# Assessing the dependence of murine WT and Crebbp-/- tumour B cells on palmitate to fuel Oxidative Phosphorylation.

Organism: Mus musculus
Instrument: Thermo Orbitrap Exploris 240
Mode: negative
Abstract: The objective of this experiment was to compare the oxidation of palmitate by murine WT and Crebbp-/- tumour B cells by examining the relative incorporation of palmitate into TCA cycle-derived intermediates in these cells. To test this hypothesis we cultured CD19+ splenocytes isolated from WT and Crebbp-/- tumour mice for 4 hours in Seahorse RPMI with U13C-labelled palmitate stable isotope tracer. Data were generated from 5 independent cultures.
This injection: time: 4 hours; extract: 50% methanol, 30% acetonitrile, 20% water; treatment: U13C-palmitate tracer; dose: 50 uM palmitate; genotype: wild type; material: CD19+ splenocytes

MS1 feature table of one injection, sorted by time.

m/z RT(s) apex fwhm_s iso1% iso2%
91.022 1107 5.0e5 20 - -
154.960 1107 5.8e4 175 - -
74.025 1109 1.3e5 11 - -
73.030 1112 3.8e5 24 - -
98.025 1112 2.8e5 65 - -
162.960 1112 9.0e4 7 - -
168.961 1114 4.1e4 157 - -
162.960 1118 8.0e4 6 - -
73.030 1119 3.8e5 11 - -
74.025 1122 1.3e5 7 - -
162.960 1124 7.6e4 9 - -
580.258 1128 8.4e4 203 - -
73.030 1130 3.8e5 17 - -
162.960 1130 7.2e4 6 - -
114.952 1130 3.7e4 107 - -
89.024 1132 4.7e5 120 - -
188.954 1132 4.0e4 160 - -
90.971 1134 3.7e5 38 - -
74.025 1138 1.4e5 11 - -
74.994 1140 1.2e5 178 - -
105.038 1140 3.4e4 213 - -
268.071 1142 5.8e4 127 - -
156.943 1143 1.4e5 198 - -
135.093 1144 4.5e5 4 - -
194.906 1145 7.0e5 8 - -
73.030 1145 4.1e5 11 - -
305.994 1145 7.1e4 131 - -
240.022 1145 5.2e4 120 - -
196.936 1145 5.0e4 205 - -
140.966 1146 4.9e4 197 - -
286.014 1146 3.9e4 23 - -
237.124 1147 5.2e5 194 - -
140.025 1148 4.7e5 11 - -
266.038 1148 4.1e4 121 - -
411.958 1149 3.9e4 20 - -
264.037 1149 3.7e4 63 - -
81.046 1150 5.5e5 10 - -
406.902 1151 1.3e5 140 22 15
167.054 1152 3.6e4 12 - -
473.283 1153 1.1e5 19 35 -
122.025 1153 8.0e4 271 - -
155.044 1153 6.8e4 21 - -
190.016 1153 5.8e4 20 - -
141.021 1153 4.6e4 19 - -
281.151 1153 4.4e4 19 - -
194.906 1154 7.3e5 7 - -
235.121 1154 2.8e5 18 - -
165.021 1154 2.3e5 21 12 -
336.327 1154 5.2e4 15 - -
141.029 1154 4.7e4 21 - -
162.960 1155 1.8e5 26 - -
228.932 1155 1.7e5 28 - -
272.019 1155 1.3e5 45 - -
174.955 1155 1.1e5 27 - -
292.192 1155 8.1e4 17 23 -
314.886 1155 7.5e4 198 - -
308.057 1155 6.5e4 187 - -
361.260 1155 6.5e4 13 - -
111.000 1155 6.0e4 15 - -
355.187 1155 4.0e4 13 - -
480.348 1155 3.5e4 21 - -
221.155 1156 1.9e5 17 16 -
173.958 1156 1.4e5 28 - -
444.199 1156 9.3e4 24 24 -
414.845 1156 3.4e4 13 - -
195.906 1157 1.1e5 30 - -
235.170 1157 6.2e4 29 - -
204.913 1157 4.9e4 38 - -
118.918 1157 4.3e4 39 - -
192.911 1157 4.2e4 42 - -
236.125 1157 4.2e4 19 - -
116.929 1158 4.9e5 25 - -
117.929 1158 5.4e4 16 - -
294.904 1158 4.5e4 24 - -
332.896 1158 4.2e4 180 - -
244.906 1158 3.8e4 34 - -
237.124 1159 5.8e5 30 - -
154.947 1159 2.5e5 28 - -
312.011 1159 2.0e5 37 - -
377.983 1159 7.4e4 33 - -
226.181 1159 5.5e4 21 - -
90.010 1159 5.4e4 17 - -
73.030 1160 4.4e5 29 - -
189.132 1160 1.1e5 20 - -
188.939 1160 1.0e5 39 - -
206.163 1160 6.7e4 20 - -
155.947 1160 3.3e4 27 - -
290.029 1161 1.3e5 39 - -
392.863 1161 3.8e4 26 - -
417.975 1161 3.5e4 25 - -
232.925 1161 2.0e5 27 - -
165.058 1161 8.3e4 60 - -
183.082 1161 3.7e4 11 - -
166.058 1163 4.5e4 8 - -
313.931 1164 4.1e4 33 - -
527.133 1164 3.6e4 32 - -
157.123 1167 4.8e5 15 - -
194.940 1167 5.1e4 41 - -
162.960 1168 1.0e5 17 - -
235.954 1168 8.1e4 34 - -
76.988 1168 6.3e4 6 - -
208.935 1168 4.3e4 21 - -
106.041 1169 2.5e5 5 - -
83.025 1169 1.1e5 5 - -
92.025 1169 3.4e4 55 - -
165.058 1171 8.1e4 8 - -
80.965 1173 7.3e5 5 - -
157.123 1175 6.0e5 4 - -
358.880 1176 5.6e4 85 - -
165.058 1177 8.9e4 4 - -
398.873 1178 3.8e4 47 - -
165.058 1180 8.8e4 10 - -
237.124 1183 5.6e5 8 - -
320.896 1184 7.7e4 68 - -
126.905 1191 9.6e4 31 - -
297.917 1191 4.8e4 110 - -
149.108 1192 6.7e5 48 - -
76.988 1192 3.5e4 14 - -
80.965 1193 6.9e5 5 - -
176.010 1193 1.3e5 78 - -
237.124 1195 5.9e5 13 - -
165.058 1196 1.0e5 16 - -
280.903 1197 5.5e4 155 - -
80.965 1200 6.9e5 14 - -
337.898 1200 4.1e4 55 - -
257.925 1201 5.1e4 124 - -
499.149 1203 3.4e4 91 - -
167.054 1204 3.4e4 10 - -
277.931 1205 5.6e4 85 - -
272.883 1206 9.2e4 108 - -
166.051 1207 3.5e4 83 - -
165.058 1209 8.8e4 7 - -
167.053 1211 3.4e4 12 - -
237.124 1213 6.5e5 21 - -
336.898 1213 1.6e5 121 - -
259.921 1213 3.6e4 88 - -
76.988 1214 6.1e4 9 - -
411.090 1214 3.8e4 160 - -
165.058 1221 1.1e5 21 - -
275.935 1221 7.2e4 142 - -
116.035 1225 3.4e4 16 - -
106.041 1226 2.2e5 4 - -
82.041 1226 3.4e4 19 - -
440.872 1228 4.4e4 103 - -
237.124 1228 6.6e5 10 - -
379.909 1228 3.5e4 91 - -
380.905 1229 6.7e4 82 - -
258.921 1233 1.9e5 130 - -
164.984 1233 4.6e4 100 - -
73.030 1234 4.8e5 83 - -
241.965 1235 3.6e4 82 - -
335.902 1236 4.4e4 110 - -
106.041 1237 2.0e5 9 - -
116.035 1238 3.5e4 19 - -
237.124 1242 6.8e5 14 - -
302.928 1242 4.8e4 89 - -
165.058 1243 1.1e5 23 - -
242.961 1246 5.6e4 108 - -
237.124 1249 7.0e5 8 - -
80.965 1249 6.8e5 11 - -
76.988 1251 6.0e4 7 - -
106.041 1256 1.3e5 10 - -
237.124 1257 6.9e5 9 - -
165.058 1264 9.4e4 15 - -
106.041 1266 1.7e5 4 - -
106.041 1272 1.9e5 4 - -
165.058 1273 1.1e5 31 - -
73.030 1276 4.9e5 49 - -
313.286 1277 6.0e4 27 - -
166.051 1278 4.1e4 90 - -
76.988 1279 3.8e4 10 - -
81.046 1291 5.5e4 4 - -
106.041 1296 1.5e5 6 - -
237.124 1300 7.0e5 9 - -
149.108 1307 7.1e5 31 - -
141.021 1307 3.4e4 9 - -
169.098 1308 7.3e5 27 - -
166.050 1312 4.3e4 121 - -
165.058 1314 1.0e5 14 - -
80.965 1316 7.3e5 10 - -
141.021 1316 3.6e4 21 - -
116.035 1318 3.8e4 20 - -
166.060 1322 3.6e4 8 - -
237.124 1328 7.3e5 17 - -
166.051 1328 3.7e4 15 - -
165.058 1331 9.9e4 17 - -
169.098 1336 7.4e5 14 - -
237.124 1337 7.1e5 7 - -
106.041 1348 1.1e5 6 - -
232.925 1353 8.7e4 4 - -
166.051 1353 3.7e4 14 - -
366.035 1353 3.5e4 28 - -
80.965 1353 7.4e5 11 - -
116.035 1354 4.0e4 33 - -
169.098 1356 7.3e5 5 - -
237.124 1356 7.0e5 5 - -
166.050 1356 4.6e4 40 - -
166.057 1362 8.8e4 8 - -
166.060 1362 3.4e4 7 - -
73.030 1363 4.9e5 55 - -
109.041 1365 2.0e5 4 - -
83.025 1365 1.9e5 4 - -
91.030 1365 1.0e5 4 - -
92.025 1365 6.7e4 4 - -
82.041 1365 6.4e4 5 - -
123.056 1365 5.6e4 4 - -
